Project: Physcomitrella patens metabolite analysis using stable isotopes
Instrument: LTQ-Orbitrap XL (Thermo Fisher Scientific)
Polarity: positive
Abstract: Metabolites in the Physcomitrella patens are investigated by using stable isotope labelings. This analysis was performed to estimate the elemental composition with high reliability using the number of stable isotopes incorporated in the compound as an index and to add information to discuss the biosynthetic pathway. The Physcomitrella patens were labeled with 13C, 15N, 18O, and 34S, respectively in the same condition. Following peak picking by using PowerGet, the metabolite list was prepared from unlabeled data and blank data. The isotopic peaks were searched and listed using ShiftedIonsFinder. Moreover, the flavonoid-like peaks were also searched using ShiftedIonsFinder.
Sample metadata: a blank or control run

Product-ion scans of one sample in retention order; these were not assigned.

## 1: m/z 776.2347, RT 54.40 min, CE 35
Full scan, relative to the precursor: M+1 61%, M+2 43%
strong (>30%): 281.1328 371.0668 429.0921 445.0950 503.0072 740.2529 759.6196
medium (5-30%): 265.2477 267.1425 296.7710 340.9768 355.2345 502.3826 518.8848 521.4897 740.9517 757.4963 758.8530

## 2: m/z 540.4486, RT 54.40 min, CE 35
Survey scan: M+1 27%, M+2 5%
strong (>30%): 327.2064 523.1155
weak (<5%): 177.1878 221.2179 283.1497 477.2980 495.2230 522.4925

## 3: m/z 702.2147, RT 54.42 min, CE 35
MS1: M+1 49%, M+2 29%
strong (>30%): 371.0097 429.0716 444.9279 666.5947
medium (5-30%): 207.1914 223.1755 267.0792 281.0944 297.0797 341.1488 355.1432 459.2034 519.0302 626.3457 650.6834 664.9448 665.8842 683.1216

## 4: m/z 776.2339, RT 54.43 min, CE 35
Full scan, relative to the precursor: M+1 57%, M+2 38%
strong (>30%): 281.1092 371.0076 429.0174 444.9551 502.8177 739.8874 740.6223 759.4075
medium (5-30%): 265.2309 296.9977 325.1376 340.9860 355.1761 358.7536 518.5063 519.1658 712.7565 757.6211

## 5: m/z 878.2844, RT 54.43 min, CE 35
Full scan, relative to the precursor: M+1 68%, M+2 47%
strong (>30%): 355.1534
medium (5-30%): 251.1058 267.1588 281.1005 325.1803 341.2452 371.0171 429.2290 444.9354 503.1034 576.6583 578.7882 604.4798 803.3818 814.3115 815.0425 859.3987 860.7298

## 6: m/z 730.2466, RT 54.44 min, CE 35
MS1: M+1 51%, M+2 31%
strong (>30%): 341.1186 355.0912 371.0291 429.0298 445.0928
medium (5-30%): 207.1858 223.1042 267.1666 281.1965 297.0852 444.4623 649.5617 655.5376 666.3353 684.4200 711.3291 712.5189 713.3217

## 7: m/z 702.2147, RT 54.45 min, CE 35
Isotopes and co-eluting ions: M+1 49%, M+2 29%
strong (>30%): 371.0057 429.1287 430.1055 444.9458 446.0344 639.5104 666.8746 667.7278 684.4200 685.2740
medium (5-30%): 267.2025 281.1654 341.1786 342.1455 355.0927 356.2350 372.0219 651.4473

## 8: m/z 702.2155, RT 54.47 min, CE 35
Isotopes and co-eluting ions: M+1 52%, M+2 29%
strong (>30%): 355.0522 370.9639 428.9976 444.9137 666.5642
medium (5-30%): 207.1825 223.1442 267.1472 281.1656 297.0421 314.7172 341.0652 518.7963 626.3643 650.4664 665.6323 683.3328 684.5403

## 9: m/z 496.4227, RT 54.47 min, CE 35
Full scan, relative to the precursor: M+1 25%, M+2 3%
strong (>30%): 283.1943 479.0673
medium (5-30%): 478.2900
weak (<5%): 177.0972 239.1983 450.8063

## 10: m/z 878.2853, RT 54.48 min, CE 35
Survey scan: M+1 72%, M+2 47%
strong (>30%): 281.1943 355.1468 814.5361
medium (5-30%): 251.1065 267.0742 324.9852 341.1207 371.0679 428.9998 444.9841 502.9785 518.8438 577.5049 578.4389 604.8994 803.3431 859.6354 860.4906

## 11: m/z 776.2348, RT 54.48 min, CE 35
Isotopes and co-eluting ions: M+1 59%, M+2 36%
strong (>30%): 281.1639 371.1293 429.0716 445.0728 502.8943 740.5013 757.6103 759.4134
medium (5-30%): 249.1956 265.2173 297.1240 341.2650 355.0844 518.2241 712.1198 715.6495 739.8142 758.6347

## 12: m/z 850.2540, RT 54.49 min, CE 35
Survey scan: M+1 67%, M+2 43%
strong (>30%): 281.1324 355.2054 814.4033
medium (5-30%): 249.1323 267.0815 341.0434 371.1553 429.0134 445.1112 503.0089 518.7029 564.9888 576.6423 606.5685 789.4504 831.5782 832.9223 833.6050

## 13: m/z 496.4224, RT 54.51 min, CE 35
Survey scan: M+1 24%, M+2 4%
strong (>30%): 283.1819 479.0893
medium (5-30%): 478.4019
weak (<5%): 177.1628 239.1668 267.1611 284.2072 449.2055 450.2419 451.0914 477.3659 480.2051 494.7161

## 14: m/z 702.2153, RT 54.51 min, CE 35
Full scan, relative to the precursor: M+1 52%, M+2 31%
strong (>30%): 355.1509 370.8956 429.0083 445.0138 627.2606 666.6756
medium (5-30%): 207.0065 222.9995 266.9508 281.2365 297.0474 341.1100 502.5252 628.4014 665.7554 682.9263 683.5708 684.3172

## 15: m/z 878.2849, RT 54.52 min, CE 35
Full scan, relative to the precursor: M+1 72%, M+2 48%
strong (>30%): 267.0649 281.1596 355.0453 814.3358
medium (5-30%): 285.1162 341.0602 371.0542 428.6775 429.2838 444.9126 502.8773 518.9098 578.4912 604.1683 803.4529 859.4955 860.2634 862.8945

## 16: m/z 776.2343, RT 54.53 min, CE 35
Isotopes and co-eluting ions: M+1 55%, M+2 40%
strong (>30%): 281.1442 355.1233 370.8423 429.0459 502.8638 740.5094 757.7138 759.5354
medium (5-30%): 267.2708 340.9845 383.2658 444.4712 445.0731 518.7275 712.5443 739.4567 744.1390 758.9332

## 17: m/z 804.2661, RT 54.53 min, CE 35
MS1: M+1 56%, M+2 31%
strong (>30%): 281.1422 341.1548 355.2121 370.9611 429.0399 444.9838 502.9752 740.7185 786.5178 787.2959
medium (5-30%): 267.0289 296.9564 325.1390 518.8631 551.4572 729.5845 739.8048 755.7036

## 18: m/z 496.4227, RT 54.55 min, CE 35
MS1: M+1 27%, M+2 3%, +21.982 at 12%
strong (>30%): 283.1723 479.0677
medium (5-30%): 284.1463 478.4230 480.0623
weak (<5%): 177.1174 251.1982 417.0237 433.1317 450.4593 451.2839 477.3441 494.7218

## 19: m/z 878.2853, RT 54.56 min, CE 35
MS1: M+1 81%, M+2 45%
strong (>30%): 281.1066 355.0383 429.0563 814.4009
medium (5-30%): 251.0526 297.0914 324.9811 341.0298 371.0132 444.8340 502.7958 519.2360 578.4009 802.2551 803.5084 815.2673 859.4242 860.3507

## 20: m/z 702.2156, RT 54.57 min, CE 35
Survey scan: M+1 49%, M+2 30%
strong (>30%): 371.0286 429.0817 444.9391 666.0653 666.8007
medium (5-30%): 207.0661 223.1658 267.1533 281.1944 297.0812 314.6754 341.0913 355.1060 518.7020 627.2584 656.1937 683.7053 684.8371

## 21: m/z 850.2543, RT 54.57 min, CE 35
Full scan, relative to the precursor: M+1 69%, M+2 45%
strong (>30%): 281.0198 355.1772 444.9636 814.4704 833.3975
medium (5-30%): 251.1347 267.0563 325.0689 341.1223 370.9547 429.0942 502.9865 576.5420 577.4944 789.3830 813.5084 831.4738 832.4784

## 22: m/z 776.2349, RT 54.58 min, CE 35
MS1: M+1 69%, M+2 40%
strong (>30%): 281.0803 370.9636 429.0223 444.9412 502.5359 503.1440 740.5541 757.5644 759.0177
medium (5-30%): 265.0871 267.0993 297.0623 341.0254 355.0670 518.7664 712.1624 739.9118 759.7641

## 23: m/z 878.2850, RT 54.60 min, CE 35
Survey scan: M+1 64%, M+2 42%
strong (>30%): 281.1544 355.0723 370.9188 429.0429 444.9080 502.9966
medium (5-30%): 267.1020 282.2161 341.0741 356.1082 519.0200 577.2884 802.4061 813.2853 814.1445 814.7592 859.5738 860.6142

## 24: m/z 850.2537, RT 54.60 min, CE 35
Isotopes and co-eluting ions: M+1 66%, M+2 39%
strong (>30%): 281.1445 355.1025 428.8847 813.9620 814.7645 832.8287
medium (5-30%): 265.1521 267.1729 325.2828 341.1161 370.8887 445.0174 503.0623 518.9042 576.6530 595.3568 831.3036 833.5693

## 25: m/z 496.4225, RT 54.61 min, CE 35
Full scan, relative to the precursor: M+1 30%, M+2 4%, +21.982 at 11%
strong (>30%): 283.1463 479.1255
medium (5-30%): 478.4117
weak (<5%): 177.1718 195.1646 251.0724 451.2645

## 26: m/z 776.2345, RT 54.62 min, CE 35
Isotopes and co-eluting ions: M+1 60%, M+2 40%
strong (>30%): 281.1165 355.0881 370.9249 428.8654 445.0851 502.9323 740.6100 757.4302 759.4187
medium (5-30%): 265.1102 267.0454 297.1606 341.0759 518.6895 524.1618 712.1934 739.6781 758.3906

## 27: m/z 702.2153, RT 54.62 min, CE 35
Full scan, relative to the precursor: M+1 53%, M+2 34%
strong (>30%): 371.2615 428.9072 444.8973 666.5977
medium (5-30%): 223.1769 267.0974 281.1105 297.0255 341.0635 355.1232 518.7241 626.6769 627.5226 639.0201 650.4402 665.8217 683.6408 685.1321

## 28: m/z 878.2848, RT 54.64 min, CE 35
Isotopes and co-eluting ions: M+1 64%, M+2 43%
strong (>30%): 281.1387 355.0609 370.9336 428.9957
medium (5-30%): 267.1445 341.1464 356.0848 445.0587 502.9390 577.5637 578.6540 813.8152 814.6982 815.5867 832.5770 858.3310 859.4672 860.6537

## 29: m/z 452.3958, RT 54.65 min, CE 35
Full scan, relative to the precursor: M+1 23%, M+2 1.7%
strong (>30%): 239.1974 435.0619
medium (5-30%): 389.2817 434.4582
weak (<5%): 207.1627 278.9362 406.9143

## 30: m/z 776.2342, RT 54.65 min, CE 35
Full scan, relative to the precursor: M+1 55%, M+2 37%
strong (>30%): 281.0999 428.9672 444.9595 503.0239 740.1498 740.7798 758.9938
medium (5-30%): 249.0991 264.9865 267.1158 341.1646 355.1445 370.8969 388.3890 518.8004 719.6485 757.4034 759.6611

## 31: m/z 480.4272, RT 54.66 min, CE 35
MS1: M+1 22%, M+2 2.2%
strong (>30%): 239.1177
medium (5-30%): 283.1825 284.2432 416.9380 435.2312
weak (<5%): 177.2163 195.1063 293.0659

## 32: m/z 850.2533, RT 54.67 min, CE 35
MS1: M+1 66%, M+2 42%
strong (>30%): 281.1849 355.1878 370.9937 814.1849 814.8706 833.5002
medium (5-30%): 267.0601 340.9652 429.0844 445.1389 502.9518 518.8541 577.0553 595.3506 768.5164 813.0029 831.4918 832.3734

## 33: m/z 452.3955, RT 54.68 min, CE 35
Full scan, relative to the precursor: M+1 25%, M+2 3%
strong (>30%): 239.1960 435.1107
medium (5-30%): 389.2005 434.4852
weak (<5%): 195.2021 207.1184 223.1528 240.2533 278.9383 405.2370 407.1393 433.4791 436.1945

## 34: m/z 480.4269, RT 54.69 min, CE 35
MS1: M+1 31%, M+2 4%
strong (>30%): 239.1866
medium (5-30%): 283.1788 417.0449 435.0331
weak (<5%): 177.0656 195.0511 284.2882 292.9881 434.2816 462.3953

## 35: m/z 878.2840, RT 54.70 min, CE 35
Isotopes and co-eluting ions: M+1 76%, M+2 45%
strong (>30%): 281.1936 355.1391 502.9742 814.3073
medium (5-30%): 251.0298 267.0799 340.9987 371.0102 428.9760 444.9234 519.0903 575.6758 576.6380 577.5379 578.7534 803.2001 859.6124 860.7086

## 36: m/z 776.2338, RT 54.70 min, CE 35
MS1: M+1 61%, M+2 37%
strong (>30%): 281.1480 355.1495 370.9677 429.1680 445.0460 502.8788 740.5189
medium (5-30%): 264.9730 267.1470 296.7598 325.2075 341.1828 518.9614 713.6230 739.6801 757.5670 758.4666 759.3389

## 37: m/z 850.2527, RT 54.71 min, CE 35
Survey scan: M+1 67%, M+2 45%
strong (>30%): 355.1754 370.9651 445.0118 502.9637 814.2228 833.2840
medium (5-30%): 266.9012 281.0383 325.0721 341.1165 429.1281 518.7744 576.3028 577.1707 595.4815 786.0113 815.1620 831.6906

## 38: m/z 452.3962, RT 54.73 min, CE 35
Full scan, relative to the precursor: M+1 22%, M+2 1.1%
strong (>30%): 239.1918 435.0070
weak (<5%): 223.1854 279.0467 389.2415 406.3561 407.0940 433.1318 436.1685

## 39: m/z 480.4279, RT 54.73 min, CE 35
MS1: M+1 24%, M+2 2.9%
strong (>30%): 239.2048
medium (5-30%): 435.0638
weak (<5%): 177.1900 195.0767 283.2419 284.2298 293.0945 417.2726 434.4544 462.4643

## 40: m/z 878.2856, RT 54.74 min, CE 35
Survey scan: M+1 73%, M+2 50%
strong (>30%): 281.1659 355.1262 814.1349
medium (5-30%): 251.1868 267.1695 296.9254 325.0630 341.0587 370.9871 425.0557 429.1033 444.7341 502.9177 577.4431 578.4985 814.7516 846.5805 859.7592

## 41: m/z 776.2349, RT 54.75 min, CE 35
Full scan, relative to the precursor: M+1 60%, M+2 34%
strong (>30%): 281.2162 370.9943 429.0840 502.9623 740.3426 759.4919
medium (5-30%): 251.0958 267.1955 297.0190 341.0737 355.0104 445.0263 518.7752 521.0705 642.8611 729.4835 757.4439 758.5479

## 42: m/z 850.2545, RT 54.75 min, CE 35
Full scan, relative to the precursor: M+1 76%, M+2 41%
strong (>30%): 281.1935 355.1724 813.6644 814.5859
medium (5-30%): 267.0625 327.1935 341.2499 371.0601 429.1926 444.7243 503.0228 518.5280 593.4702 677.3462 805.6216 831.4906 832.5313 833.5503

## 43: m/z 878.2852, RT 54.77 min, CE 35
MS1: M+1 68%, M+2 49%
strong (>30%): 281.0274 355.1038
medium (5-30%): 267.1352 341.0992 356.1773 371.0305 429.0125 444.9705 502.8985 518.7930 577.5660 603.7674 813.4927 814.4208 815.1072 815.7783 859.1909 861.2062

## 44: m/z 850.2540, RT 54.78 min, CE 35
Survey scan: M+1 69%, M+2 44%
strong (>30%): 281.0821 355.1635 814.1691 833.1299
medium (5-30%): 250.9153 267.0997 296.7047 325.1030 341.1944 370.9453 428.9498 445.0291 502.7439 576.4631 595.1733 803.9451 814.8466 831.8804

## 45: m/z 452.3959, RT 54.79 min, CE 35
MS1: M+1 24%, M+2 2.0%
strong (>30%): 239.2146 435.0556
medium (5-30%): 389.2121 434.3653
weak (<5%): 207.1420 406.4230 407.0716 421.3918

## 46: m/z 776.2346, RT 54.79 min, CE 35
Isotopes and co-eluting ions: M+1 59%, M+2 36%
strong (>30%): 281.1621 341.1681 355.1803 371.1935 428.9481 445.0245 502.8939 740.0084 740.7701 759.2422
medium (5-30%): 251.0348 265.1552 267.0836 296.9432 519.1139 521.1821 713.5765 757.4937

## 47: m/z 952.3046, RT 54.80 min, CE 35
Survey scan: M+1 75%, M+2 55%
strong (>30%): 341.0777 355.0861 428.9836
medium (5-30%): 267.0726 297.0426 325.0797 371.1732 415.1243 444.9326 549.4579 653.3682 870.8089 887.3195 888.3142 891.6439 897.1546 906.7040 933.7974

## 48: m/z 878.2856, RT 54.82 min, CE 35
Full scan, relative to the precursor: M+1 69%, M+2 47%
strong (>30%): 281.0639 355.1239 370.9615 429.0209 444.9989 814.7708 859.4628
medium (5-30%): 267.1284 341.0237 356.1760 502.9025 577.3408 578.5172 802.2991 813.4625 815.6441 858.6315 861.0900

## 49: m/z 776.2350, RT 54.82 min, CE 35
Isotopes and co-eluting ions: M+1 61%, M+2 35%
strong (>30%): 281.1636 371.0150 429.0380 444.9861 503.1389 740.4407 759.5563
medium (5-30%): 267.1939 297.0750 341.1185 355.1438 388.8210 502.5001 518.8162 521.0073 712.0520 757.6928 758.5955

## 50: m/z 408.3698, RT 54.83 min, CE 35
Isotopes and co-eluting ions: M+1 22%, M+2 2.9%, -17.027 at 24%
strong (>30%): 391.0689
medium (5-30%): 195.1430 390.3584
weak (<5%): 163.0735 362.9532 377.1078

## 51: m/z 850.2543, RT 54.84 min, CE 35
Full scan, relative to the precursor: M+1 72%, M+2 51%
strong (>30%): 281.1876 355.0684 428.9951 813.9888 814.5913 833.3383
medium (5-30%): 267.0191 341.1120 371.0552 444.9551 502.7203 519.0586 576.7370 595.7454 768.1096 789.8080 813.0043 831.4384

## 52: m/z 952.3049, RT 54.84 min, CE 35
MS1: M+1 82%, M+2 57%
strong (>30%): 341.1259 355.1596 371.0507 429.0686 445.0040
medium (5-30%): 281.0630 324.9474 502.9453 518.9044 664.5994 666.8176 680.4576 695.1371 851.7955 887.9322 888.6583 905.4974 934.4165

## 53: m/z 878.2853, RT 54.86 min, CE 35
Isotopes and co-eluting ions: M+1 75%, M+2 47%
strong (>30%): 281.0966 355.0052 502.9283 814.2537
medium (5-30%): 267.1166 325.1251 341.1614 356.1505 370.9670 429.0719 444.9884 577.4527 815.1927 831.1454 858.5015 859.4946 860.3167 860.9850

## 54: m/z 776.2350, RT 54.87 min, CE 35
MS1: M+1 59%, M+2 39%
strong (>30%): 281.1749 355.1241 371.0782 428.9593 444.9553 502.9365 740.1805 740.8627 758.4518 759.3635
medium (5-30%): 249.1497 267.0324 341.0419 518.9075 715.3905 730.0179 739.1823 757.5524

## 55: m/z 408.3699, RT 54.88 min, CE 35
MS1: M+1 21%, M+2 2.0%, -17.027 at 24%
strong (>30%): 391.1226
medium (5-30%): 195.1733 390.3492
weak (<5%): 163.1148 363.1241 377.4092

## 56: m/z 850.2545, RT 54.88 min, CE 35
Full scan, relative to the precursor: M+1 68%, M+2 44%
strong (>30%): 281.2698 355.0497 371.1672 429.0627 813.8730 814.6024 831.5905 833.3609
medium (5-30%): 267.0830 445.1133 502.9248 565.4559 575.7146 576.5635 578.6607 594.7331 776.4802 804.5386

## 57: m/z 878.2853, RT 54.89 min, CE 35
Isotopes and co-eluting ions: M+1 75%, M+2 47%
strong (>30%): 354.9811 815.2988
medium (5-30%): 267.1445 281.1007 296.9268 341.1130 356.2253 371.0834 372.0155 429.0256 430.1801 444.8721 446.0471 502.8191 577.2556 797.2081 814.0172 860.7958

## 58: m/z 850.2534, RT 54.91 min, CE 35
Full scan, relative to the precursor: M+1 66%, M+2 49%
strong (>30%): 281.1132 355.0865 814.5119
medium (5-30%): 250.9780 267.0102 297.0759 325.1609 341.0499 370.9413 429.0391 445.0239 502.8461 518.8790 576.6738 813.5177 815.6313 832.4350 833.4868

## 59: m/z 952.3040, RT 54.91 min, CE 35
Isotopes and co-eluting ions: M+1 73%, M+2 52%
strong (>30%): 341.2095 355.0533 429.0718 888.3550
medium (5-30%): 281.0683 325.0922 371.0156 413.3564 445.0417 500.7252 518.8734 674.9392 679.6036 803.3395 900.4871 915.9350 919.5403 935.3246

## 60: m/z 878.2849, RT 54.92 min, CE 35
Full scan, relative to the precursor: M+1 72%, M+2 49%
strong (>30%): 281.1157 341.1101 355.1698 444.9634 814.3855
medium (5-30%): 265.1007 266.9096 325.1346 371.0372 428.9943 453.5392 502.9914 576.5337 578.5522 729.0118 790.0825 859.4099 860.5196
